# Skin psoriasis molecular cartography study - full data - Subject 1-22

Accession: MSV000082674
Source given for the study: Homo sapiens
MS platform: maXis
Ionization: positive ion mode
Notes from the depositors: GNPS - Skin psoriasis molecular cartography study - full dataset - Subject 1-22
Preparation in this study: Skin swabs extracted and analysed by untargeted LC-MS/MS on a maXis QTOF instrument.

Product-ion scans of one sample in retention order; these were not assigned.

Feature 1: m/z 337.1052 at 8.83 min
337.1047 <100> 335.1810 <28>
334.9167 <22> 294.9005 <34>
290.8723 <42> 256.2695 <24>
200.8638 <27> 162.8988 <10>
82.0709 <28>

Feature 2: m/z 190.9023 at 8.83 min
190.8992 <100> 167.9613 <35>
159.8532 <27> 156.1152 <20>
137.0999 <50> 87.9799 <51>

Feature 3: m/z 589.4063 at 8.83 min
589.4120 <100> 587.4337 <55>
587.3953 <41> 586.4393 <41>
474.3213 <29> 347.2597 <38>
335.2308 <38> 333.1714 <41>
241.1877 <29> 157.1128 <30>

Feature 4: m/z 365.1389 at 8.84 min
365.1353 <100> 270.8885 <19>
242.8546 <18> 229.0415 <18>
215.1865 <23> 200.8610 <17>
182.9651 <29> 182.9167 <17>
177.0045 <18> 81.0672 <19>

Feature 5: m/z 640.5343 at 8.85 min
640.5292 <100> 638.4552 <82>
637.4680 <57> 637.4399 <65>
601.4428 <95> 586.9772 <43>
435.3852 <46> 222.1445 <46>
211.1492 <42> 167.1097 <41>

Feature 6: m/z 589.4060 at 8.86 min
589.4097 <100> 474.3122 <39>
450.6952 <35> 418.2543 <59>
333.1674 <62> 309.3081 <41>
306.1217 <34> 275.2644 <34>
177.1342 <39> 147.1253 <46>

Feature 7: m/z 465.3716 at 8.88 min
465.3777 <100> 463.3043 <34>
352.7961 <52> 341.2626 <31>
307.2246 <35> 307.1445 <27>
290.2254 <29> 203.2037 <30>
197.2236 <27> 82.9866 <32>

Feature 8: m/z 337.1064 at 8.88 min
337.1054 <100> 335.1791 <37>
327.2020 <48> 321.2777 <34>
303.6738 <31> 227.1443 <41>
147.1037 <38> 128.1115 <45>
107.0813 <30> 79.0608 <31>

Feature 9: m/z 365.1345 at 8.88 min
365.1385 <100> 344.1853 <55>
325.1841 <52> 275.1953 <55>
263.8644 <56> 252.8855 <43>
218.0893 <65> 158.9724 <45>
149.0292 <42> 121.0998 <45>

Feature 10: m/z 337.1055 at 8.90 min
337.1064 <100> 313.1837 <39>
303.1786 <35> 301.0915 <32>
268.2581 <46> 251.1655 <37>
237.8866 <31> 200.8528 <31>
190.9014 <26> 100.0838 <50>

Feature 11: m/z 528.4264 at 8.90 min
494.3917 <32> 493.3897 <100>
292.3595 <22> 235.2129 <30>
227.1338 <23> 209.1161 <64>
167.1127 <30> 152.1174 <21>
145.1044 <23> 97.1052 <26>

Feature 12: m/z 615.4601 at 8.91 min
565.8021 <99> 512.3600 <91>
451.3564 <89> 439.1809 <100>
411.7399 <94> 382.2285 <97>
348.2535 <96> 245.1390 <94>
213.1531 <90> 157.0981 <97>

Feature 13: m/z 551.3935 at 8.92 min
551.3931 <100> 549.4213 <3>
327.2090 <3> 313.2725 <4>
273.1576 <4> 262.2485 <3>
261.1458 <3> 239.1309 <3>
239.1205 <4> 229.9301 <3>

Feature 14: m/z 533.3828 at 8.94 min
533.3821 <100> 513.4316 <7>
303.0679 <7> 281.2584 <8>
249.1232 <11> 209.1178 <8>
187.1516 <7> 165.1267 <7>
153.0875 <7> 90.9782 <7>

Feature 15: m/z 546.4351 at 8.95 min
529.4785 <26> 511.3927 <41>
314.2743 <26> 313.2764 <100>
273.1709 <66> 221.2271 <26>
217.1471 <26> 171.1019 <39>
137.1349 <28> 125.0937 <34>

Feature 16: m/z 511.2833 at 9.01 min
511.2831 <25> 281.2564 <8>
267.1584 <7> 197.1312 <8>
161.9512 <10> 160.9494 <15>
142.9392 <100> 133.1025 <11>
83.0517 <12> 81.0708 <7>

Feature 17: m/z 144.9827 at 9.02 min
144.9865 <100> 132.9626 <41>
131.9641 <26> 128.0708 <9>
121.9665 <91> 103.9517 <45>

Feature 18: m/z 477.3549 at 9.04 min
477.3570 <100> 475.3594 <16>
438.2598 <15> 402.7409 <17>
362.2166 <15> 256.2088 <18>
181.1222 <14> 137.0950 <18>
123.1183 <18> 121.0120 <14>

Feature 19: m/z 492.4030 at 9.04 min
490.8101 <64> 490.4068 <53>
489.8033 <81> 340.2490 <58>
336.7962 <52> 285.1603 <62>
263.1571 <70> 159.1030 <54>
101.0604 <55> 89.0590 <100>

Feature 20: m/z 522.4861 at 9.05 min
522.4886 <100> 519.3664 <84>
506.5035 <76> 421.2119 <61>
362.8525 <65> 315.0787 <69>
285.2744 <67> 280.2668 <67>
255.2501 <71> 231.1461 <65>

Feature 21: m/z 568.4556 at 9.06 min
413.3790 <41> 411.3695 <47>
295.1916 <100> 277.1819 <58>
200.8970 <67> 195.1008 <46>
167.1069 <50> 164.9185 <58>
151.1089 <37> 125.0962 <70>

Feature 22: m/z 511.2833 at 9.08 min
511.2859 <7> 469.3831 <5>
381.3274 <6> 283.1704 <5>
211.1667 <4> 160.9483 <16>
142.9389 <100> 139.0810 <5>
121.0670 <5> 107.1060 <5>

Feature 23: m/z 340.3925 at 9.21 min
340.3947 <100> 338.3413 <9>
295.3002 <10> 293.0838 <13>
273.9796 <12> 228.0469 <10>
203.1015 <10> 184.8901 <14>
109.0984 <15> 80.9492 <14>

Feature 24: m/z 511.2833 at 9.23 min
511.2829 <31> 509.3848 <38>
220.1872 <19> 149.1358 <22>
142.9386 <100> 123.0787 <18>
99.0422 <31> 90.9781 <19>
89.0628 <19> 87.0463 <23>

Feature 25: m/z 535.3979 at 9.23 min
535.3954 <100> 532.4323 <20>
419.2440 <21> 329.2076 <20>
299.2588 <19> 294.2760 <20>
252.0512 <18> 193.1242 <21>
161.0997 <17> 129.0897 <20>

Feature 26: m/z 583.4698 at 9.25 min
581.4656 <26> 567.5199 <25>
566.5078 <100> 549.2416 <39>
397.3485 <26> 379.3264 <25>
280.2651 <51> 266.2536 <25>
263.2347 <38> 196.1472 <25>

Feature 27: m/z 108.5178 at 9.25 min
106.2639 <68> 77.6862 <100>

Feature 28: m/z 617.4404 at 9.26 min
617.4380 <100> 615.4321 <29>
411.3621 <29> 383.3726 <23>
331.1448 <22> 313.3170 <21>
288.2708 <20> 264.2679 <19>
263.1541 <37> 151.1063 <20>

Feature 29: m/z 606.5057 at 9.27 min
606.5049 <100> 603.4273 <17>
446.7203 <14> 369.3528 <21>
247.2521 <14> 197.1454 <14>
197.0812 <13> 175.1502 <13>
161.1302 <13> 76.0809 <13>

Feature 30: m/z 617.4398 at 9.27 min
617.4385 <100> 615.4312 <28>
583.5054 <28> 580.4984 <27>
548.4319 <28> 411.3637 <71>
397.3872 <35> 233.0819 <30>
168.0439 <28> 113.1005 <35>

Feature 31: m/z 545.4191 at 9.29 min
545.4140 <100> 543.4454 <17>
407.1621 <16> 262.1475 <38>
261.1812 <20> 261.1493 <84>
247.2458 <16> 233.0758 <16>
165.0908 <17> 121.0669 <16>

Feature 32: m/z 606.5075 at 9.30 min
604.4219 <100> 603.4181 <84>
567.4344 <62> 411.3970 <64>
303.0678 <66> 285.1508 <67>
263.1629 <82> 175.1160 <80>
171.1454 <63> 108.0585 <64>

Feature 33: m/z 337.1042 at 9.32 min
337.1055 <100> 335.1389 <33>
332.7847 <9> 322.2867 <3>
227.0573 <22> 211.0597 <19>
180.9540 <17> 179.9072 <11>
168.0336 <15> 111.0820 <13>

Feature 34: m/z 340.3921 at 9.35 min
340.3961 <100> 338.3972 <9>
338.3455 <7> 337.2019 <8>
323.3047 <8> 321.3239 <12>
208.9136 <11> 190.9046 <11>
177.0945 <4> 80.9456 <12>

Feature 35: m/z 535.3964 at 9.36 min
535.3992 <100> 472.6965 <11>
448.3477 <11> 298.1768 <14>
280.2568 <10> 270.1106 <10>
266.2464 <10> 182.1514 <13>
171.0908 <13> 117.0928 <11>

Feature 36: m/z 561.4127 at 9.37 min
561.4086 <100> 559.8783 <22>
538.7957 <21> 400.3197 <24>
313.2787 <22> 310.3090 <32>
279.1635 <21> 213.1472 <24>
135.1147 <23> 105.0890 <30>

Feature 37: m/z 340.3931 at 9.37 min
340.3933 <100> 338.1115 <12>
324.8364 <12> 320.0708 <9>
301.6920 <8> 269.2227 <13>
216.9194 <13> 184.8870 <11>
140.1144 <14> 87.0111 <13>

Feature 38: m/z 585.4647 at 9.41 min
585.4698 <87> 412.4008 <12>
412.3619 <32> 411.3635 <100>
397.3482 <10> 347.2305 <8>
317.1676 <11> 275.2798 <8>
191.1762 <8> 153.0948 <8>

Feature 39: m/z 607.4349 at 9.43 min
607.4368 <100> 605.4375 <15>
548.4599 <13> 413.3736 <10>
411.3624 <14> 357.2744 <10>
300.2403 <14> 250.2560 <10>
159.1229 <10> 113.0562 <10>

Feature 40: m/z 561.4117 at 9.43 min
561.4141 <100> 559.4310 <14>
559.3951 <9> 547.5714 <7>
544.5091 <9> 324.2960 <9>
263.1611 <8> 262.2524 <12>
226.9498 <7> 224.7956 <7>

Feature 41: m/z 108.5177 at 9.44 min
109.0155 <22> 108.0825 <100>

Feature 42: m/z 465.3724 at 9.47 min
465.3686 <100> 244.2354 <31>
226.9510 <36> 226.2104 <35>
215.1837 <31> 162.9084 <29>
158.9598 <31> 143.0927 <45>
125.1429 <47> 96.9230 <35>

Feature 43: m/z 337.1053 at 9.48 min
337.1030 <100> 335.2225 <40>
321.2383 <37> 268.3100 <48>
242.8454 <25> 200.8667 <40>
169.0788 <39> 168.0387 <46>
156.9933 <31> 80.9456 <35>

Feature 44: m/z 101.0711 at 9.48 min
101.0728 <100>

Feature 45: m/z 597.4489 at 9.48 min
597.4541 <13> 595.4472 <12>
594.4614 <11> 412.3680 <28>
411.3658 <100> 397.3441 <10>
317.1751 <10> 226.9554 <11>
133.0819 <10> 109.0984 <10>

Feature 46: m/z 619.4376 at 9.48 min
619.4315 <100> 617.4333 <43>
616.5023 <17> 528.0198 <14>
335.3390 <13> 312.2765 <13>
241.9880 <13> 123.0854 <19>
115.1135 <15> 90.9754 <14>

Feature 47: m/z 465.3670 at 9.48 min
465.3735 <100> 418.8047 <48>
398.8333 <48> 284.8217 <56>
282.8156 <47> 263.2413 <73>
226.9510 <47> 190.9012 <68>
181.9474 <51> 82.9865 <50>

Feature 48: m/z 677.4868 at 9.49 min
675.5311 <50> 675.4779 <99>
369.4184 <53> 305.9469 <49>
283.2652 <67> 255.2292 <100>
200.1545 <51> 126.0697 <56>
97.0091 <60> 91.0626 <47>

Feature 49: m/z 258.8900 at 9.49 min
257.1009 <29> 234.8850 <29>
217.8807 <35> 207.1359 <30>
190.9067 <37> 132.9879 <35>
124.0976 <12> 105.8893 <46>
104.0015 <36> 90.9779 <100>

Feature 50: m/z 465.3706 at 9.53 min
465.3687 <100> 463.3810 <38>
408.3944 <34> 352.8015 <33>
304.8179 <36> 272.2482 <44>
252.8726 <35> 250.1801 <36>
249.9286 <34> 125.1362 <40>

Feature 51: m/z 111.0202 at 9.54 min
111.0233 <100> 109.0174 <76>
107.0133 <71> 100.0121 <84>
97.0095 <82> 92.9638 <58>

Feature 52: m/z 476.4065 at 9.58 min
476.4088 <100> 474.2968 <23>
467.9195 <21> 410.7680 <21>
370.8105 <23> 285.8291 <25>
248.1999 <22> 240.8976 <40>
198.1822 <24> 168.0361 <27>

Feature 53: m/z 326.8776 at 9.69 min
325.2517 <58> 324.8861 <63>
284.9042 <64> 281.9020 <68>
251.9123 <54> 190.9148 <61>
173.0803 <51> 158.9653 <62>
149.0945 <50> 90.9772 <100>

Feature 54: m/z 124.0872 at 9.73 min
124.0866 <100> 103.3539 <8>
78.5420 <7>

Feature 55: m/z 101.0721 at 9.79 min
101.0685 <100> 100.5077 <56>

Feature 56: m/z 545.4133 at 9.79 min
545.4161 <59> 543.4186 <66>
543.3914 <85> 469.8606 <38>
263.1619 <100> 259.0680 <42>
255.2298 <66> 235.1286 <51>
211.0422 <38> 184.8846 <38>

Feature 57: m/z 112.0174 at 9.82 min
106.0162 <100>

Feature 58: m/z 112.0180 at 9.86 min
110.0137 <77> 106.0161 <68>
100.0140 <100> 99.9822 <24>
83.0607 <63>

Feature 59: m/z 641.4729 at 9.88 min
641.4730 <100> 638.9791 <11>
521.8615 <8> 505.8687 <9>
334.2075 <7> 298.8737 <9>
263.9641 <7> 184.8869 <12>
147.0143 <7> 137.1324 <8>

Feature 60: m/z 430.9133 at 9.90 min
429.3661 <33> 275.0596 <36>
260.9431 <35> 226.9547 <98>
164.0857 <29> 158.9660 <100>
90.9762 <33> 88.9784 <36>
86.9609 <49> 80.9508 <42>

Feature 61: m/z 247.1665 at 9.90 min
247.1696 <60> 206.1412 <20>
204.8901 <24> 191.1318 <29>
176.9832 <19> 125.0865 <47>
124.1096 <24> 124.0867 <100>
123.0478 <21> 90.9810 <33>

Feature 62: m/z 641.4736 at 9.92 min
641.4737 <100> 624.9613 <11>
571.4851 <9> 445.8293 <9>
427.3585 <10> 378.8193 <10>
306.9080 <10> 285.2713 <10>
282.2841 <10> 200.9554 <10>

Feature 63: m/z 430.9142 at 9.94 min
383.2043 <30> 308.1659 <30>
294.9324 <51> 234.9520 <30>
227.9658 <36> 226.9526 <100>
207.1273 <25> 182.8979 <31>
158.9650 <63> 90.9754 <29>

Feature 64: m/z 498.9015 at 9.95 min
362.9196 <34> 360.8298 <47>
348.9288 <39> 307.1477 <40>
298.8636 <42> 264.8662 <39>
226.9520 <100> 212.9150 <40>
158.9597 <34> 90.9735 <38>

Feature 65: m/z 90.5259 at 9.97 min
89.0013 <8> 88.0231 <100>
85.9462 <2> 85.0235 <3>
81.0135 <5> 80.0163 <6>
79.0175 <35> 78.9300 <6>

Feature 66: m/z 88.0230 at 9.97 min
88.0208 <100> 79.0183 <82>

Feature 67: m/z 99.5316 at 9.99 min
98.0300 <12> 98.0071 <58>
97.0284 <36> 97.0097 <92>
96.0088 <14> 90.8995 <12>
90.0165 <12> 88.0229 <100>
88.0045 <53> 79.0170 <61>

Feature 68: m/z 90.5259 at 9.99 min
89.0215 <9> 88.0226 <100>
87.0047 <19> 82.0222 <10>
79.9665 <4> 79.0184 <44>

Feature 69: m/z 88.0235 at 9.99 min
88.0246 <97> 86.0070 <100>
84.7817 <66> 79.5138 <28>

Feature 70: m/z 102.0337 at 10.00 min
100.0316 <7> 98.0338 <3>
97.0285 <39> 89.0346 <4>
88.0226 <100> 87.9052 <4>
87.8661 <3> 81.0152 <4>
79.0174 <40> 78.9423 <3>
